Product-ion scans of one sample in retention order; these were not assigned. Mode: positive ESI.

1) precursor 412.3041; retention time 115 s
412.3011;100
101.0617;41
283.1554;39
395.2833;7
121.0648;4
165.0869;3
377.2681;3
57.0369;1

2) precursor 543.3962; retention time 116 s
543.3925;100
428.2591;20
436.7787;17
133.0860;14
199.1187;10
177.1046;8
526.3839;4
89.0585;3
117.0179;3
155.0990;1

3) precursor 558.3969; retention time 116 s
558.3948;100
541.3725;29
429.2472;24
373.1819;13
485.3186;12
133.0876;8
207.1259;8
417.2910;8
315.1815;4
177.1295;4
227.1253;4
279.1584;4
523.3718;3
485.2857;3
417.3109;3
333.2839;3
165.0892;3
221.1480;2
121.0593;2
147.0674;2
131.0724;2
279.1656;2
271.1524;2
262.0772;2
57.0771;1
89.0619;1
88.1117;1
135.0780;1
540.3166;1

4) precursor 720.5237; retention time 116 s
720.5223;100
703.4976;37
591.3736;12
333.2793;10
133.0863;6
647.4355;5
177.1123;5
535.3104;4
221.1477;4
289.2530;2
265.1705;2
377.3044;2
89.0612;2
718.2250;1
309.1911;1
165.0912;1
175.0970;1
209.1178;1
659.4667;1

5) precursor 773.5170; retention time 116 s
773.5167;100
764.9998;4
131.0728;3
277.2167;3
697.4669;2
741.4739;2
565.3755;2
177.1140;2
277.2299;2
708.4800;2
175.0965;1
239.1107;1
133.0874;1
432.2840;1
87.0462;1
770.9588;1
752.5142;1
697.4389;1
165.0869;1
247.2060;1
459.2971;1
408.2071;1
327.2319;1

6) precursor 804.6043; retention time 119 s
804.6020;100
591.3575;12
675.3878;2
133.0884;2
802.0104;2
177.1124;1
787.5875;1
221.1399;1
769.5339;1
353.2184;1
389.3417;1
89.0615;1

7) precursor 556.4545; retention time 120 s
556.4580;100
371.2211;20
88.1144;17
371.2330;11
133.0863;8
89.0666;6

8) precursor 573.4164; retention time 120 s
573.4138;100
564.9031;26
565.3986;18
133.0848;11
177.1089;9
503.2976;9
371.2246;6
415.2578;5
147.0912;5
309.1886;5
476.3033;5
564.8844;4
243.1448;4
89.0633;4
547.3365;4
259.2065;3
300.1952;3
283.1834;3
277.2132;3
561.3346;2
441.2675;2
57.0771;2
89.0684;1
327.2118;1
564.3666;1
459.2799;1
430.2793;1

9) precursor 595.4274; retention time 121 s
595.4225;100
586.9193;21
327.2062;14
503.3013;9
133.0873;8
415.2488;7
459.2834;6
177.1063;4
89.0615;4
184.0708;4
371.2294;4
317.7069;3
520.3304;3
57.0718;3
432.2725;3
231.1737;3
587.4094;2
459.2632;2
131.0670;2
259.2149;2
547.3199;1
265.1649;1

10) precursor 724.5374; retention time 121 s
724.5351;100
707.5056;16
651.4427;5
539.3228;2
595.4010;2
706.4987;2
706.5268;2
133.0863;1
336.2873;1
334.2817;1
277.2168;1
650.4458;1
335.2838;1
594.3886;1
178.1109;1
395.3094;1
177.1119;1
291.2622;1
89.0647;1
413.2107;1
221.1515;1
89.0590;1
333.2783;1
177.0428;1
175.0975;1
165.0940;1
650.4206;1

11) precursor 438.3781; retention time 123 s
239.1487;100
438.3757;89
421.3527;53
133.0859;18
89.0613;14
421.2617;6
151.0932;6
177.1084;5
420.2975;5
266.2901;3

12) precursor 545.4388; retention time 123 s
528.3949;100
360.2090;28
359.2057;17
334.2821;12
416.2770;7
133.0848;6
472.3416;6
290.2562;5
177.1131;5
165.0928;4
121.0625;4
333.2798;3
209.1150;3
89.0607;3

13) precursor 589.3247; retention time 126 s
572.4222;100
460.2989;41
571.4203;35
459.2942;32
403.2339;18
589.3271;18
404.2368;15
516.3609;14
133.0859;11
333.2795;11
334.2809;9
221.1508;9
515.3511;8
177.1118;7
165.0894;6
209.1170;6
121.0643;6
89.0603;6
289.2559;4
178.1179;4
377.3034;4
222.1509;3

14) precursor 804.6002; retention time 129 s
804.6024;100
591.3549;13
787.5923;3
133.0887;2
353.2164;2
415.2460;2
177.1140;1
221.1386;1
591.3818;1
397.2411;1
89.0657;1
787.5145;1
675.3900;1
104.1112;1
309.1913;1
547.3262;1

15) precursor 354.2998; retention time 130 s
354.2973;100
225.1483;76
183.1001;69
281.2194;25
121.0626;17
57.0736;14
295.1931;13
295.1849;9
89.0590;5
133.0644;3

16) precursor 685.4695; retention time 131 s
685.4595;100
676.9487;6
133.0858;4
564.3629;4
521.3486;3
177.1101;3
653.4042;2
213.0896;2
239.1531;2
607.3892;2
265.1674;2
89.0617;1
664.4326;1
215.1077;1
636.9277;1
603.3990;1
564.8230;1
683.1923;1
676.9839;1
233.1889;1
477.2587;1
87.0453;1
135.0787;1
345.2565;1
683.2384;1
283.1278;1

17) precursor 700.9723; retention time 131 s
700.9792;100
221.1422;9
415.2423;6
133.0871;5
175.0966;4
173.0965;4
247.1982;4
233.1869;4
131.0654;2
331.2219;1
57.0724;1

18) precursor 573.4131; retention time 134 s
573.4182;100
453.1820;23
564.8969;14
459.2766;8
520.3343;8
133.0855;7
359.1982;5
89.0593;5
327.2040;5
177.1147;5
503.3012;5
564.3717;4
564.3455;3
173.0931;3
259.2136;3
345.3214;3
520.2972;3
221.1385;3
476.3027;3
415.2481;2
371.2259;2
565.3937;2
295.6982;2
177.1274;2
556.3812;2
344.2456;2
303.2301;2
300.1973;1
209.1125;1
265.1601;1
147.0727;1
259.2037;1
461.3044;1
239.1511;1
283.1803;1

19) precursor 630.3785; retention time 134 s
630.3778;100
531.2716;19
416.2576;9
119.0882;8
100.1138;6
411.1719;5
263.1263;4
417.2598;4
397.1939;4
415.2532;2
133.0824;2
415.2719;2
628.4635;1
89.0594;1
307.1221;1
134.0891;1
165.0953;1
133.0574;1
615.4487;1
261.1098;1
113.0610;1
235.1431;1

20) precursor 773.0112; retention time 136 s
773.0142;100
764.4886;4
133.0859;3
764.5117;3
415.2574;3
764.0073;3
177.1162;2
259.2159;2
233.1905;2
277.2114;2
388.2625;2
467.2984;2
564.3632;2
541.3693;2
752.4931;1
321.2409;1
89.0607;1
555.3763;1
221.1388;1
770.5269;1
303.2330;1
643.4194;1
219.1311;1
608.3813;1
283.1828;1
175.1006;1
121.0646;1
476.3136;1
267.1237;1
131.0755;1
235.1223;1
147.0794;1
134.0948;1
209.1211;1
165.0894;1
764.5296;1

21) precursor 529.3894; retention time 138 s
529.3896;100
520.8792;35
133.0865;13
371.2236;11
239.1513;11
432.2805;11
283.1748;11
512.3604;10
177.1104;9
327.2034;9
476.3093;8
415.2599;8
459.2832;7
521.3768;5
265.1663;5
57.0711;5
89.0634;4
520.3616;4
235.1286;4
309.1939;4
134.0874;4
464.8075;4
195.1210;3
191.1032;3
344.2206;2
259.2027;2
417.2736;2
372.2495;1
121.0616;1
259.2197;1
195.1308;1

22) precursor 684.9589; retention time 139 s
684.9598;100
532.3835;12
87.0459;7
519.3254;6
121.0655;6
283.1790;6
277.2160;6
576.4094;5
513.2610;5
476.2936;5
177.1098;5
415.2578;5
533.3997;4
515.3590;4
444.3307;4
233.1826;3
388.2552;3
299.1913;3
669.4161;3
239.1440;3
413.2785;2
363.2501;2
89.0586;2
345.1934;2
133.0862;2
187.0731;2
300.2033;1
569.3978;1
133.0916;1
309.1877;1
275.2009;1
198.1004;1
165.0878;1

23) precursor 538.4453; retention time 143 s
538.4449;100
100.1117;16
83.0848;2
478.2916;1
536.7415;1

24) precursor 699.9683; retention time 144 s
699.9631;100
691.4514;7
161.0950;6
133.0819;6
177.1071;5
565.3336;3
133.0975;3
184.0735;2

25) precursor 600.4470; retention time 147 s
600.4500;100
471.3324;32
113.0962;23
415.2513;5
471.3027;4
177.1095;3
471.3532;3
598.5374;3
133.0863;3
95.0836;3
488.3522;2
359.2033;2
480.2006;1

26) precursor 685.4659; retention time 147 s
685.4662;100
277.2127;10
133.0845;5
620.4417;4
476.3099;4
319.2235;3
257.1906;3
89.0581;3
532.3550;3
515.3563;3
275.2104;3
592.9074;2
432.2838;2
427.2970;2
256.1780;2
683.2798;2
667.9561;2
653.4128;2
647.4266;2
177.1091;2
603.4216;2
671.4479;2
664.4770;2
520.3407;2
664.4492;2
559.3868;2
233.1223;2
472.3276;1
131.0733;1
447.2616;1
564.3411;1
423.7763;1
415.2513;1
175.1010;1
233.1834;1
646.4442;1

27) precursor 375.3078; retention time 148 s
357.2993;100
375.3056;59
57.0711;5
71.0496;4

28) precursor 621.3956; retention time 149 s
621.3914;100
604.4145;59
603.4015;12
233.1923;9
177.1126;9
277.2209;6
133.0818;5
491.2816;5
492.2989;5
234.1903;5
278.2169;5
147.0746;3
610.4034;3
121.0619;3
322.2610;2
259.2103;2

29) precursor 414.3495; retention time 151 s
228.1295;100
229.1314;75
227.1261;36
341.2550;32
285.1972;26
284.1963;23
166.0957;18
379.2483;14
121.0649;13
88.1139;13
165.0919;12
340.2514;10
133.0894;7
122.0654;6
222.1537;6
89.0600;6
167.0887;5
177.1232;5
284.1781;5
135.0901;4
167.1035;4
149.0878;3
134.0888;3
123.0674;3

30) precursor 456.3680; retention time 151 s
456.3658;100
271.1525;91
383.2775;69
439.3394;46
327.2156;34
165.0892;12
121.0646;10
209.1162;5
133.0853;5
89.0602;4
177.1106;3

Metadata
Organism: Rattus norvegicus
Strain: high capacity runner (HCR)
Treatment: 10 minutes exercise
Material: isolated skeletal muscle mitochondria (gastrocnemius)
Method: positive mode
Study: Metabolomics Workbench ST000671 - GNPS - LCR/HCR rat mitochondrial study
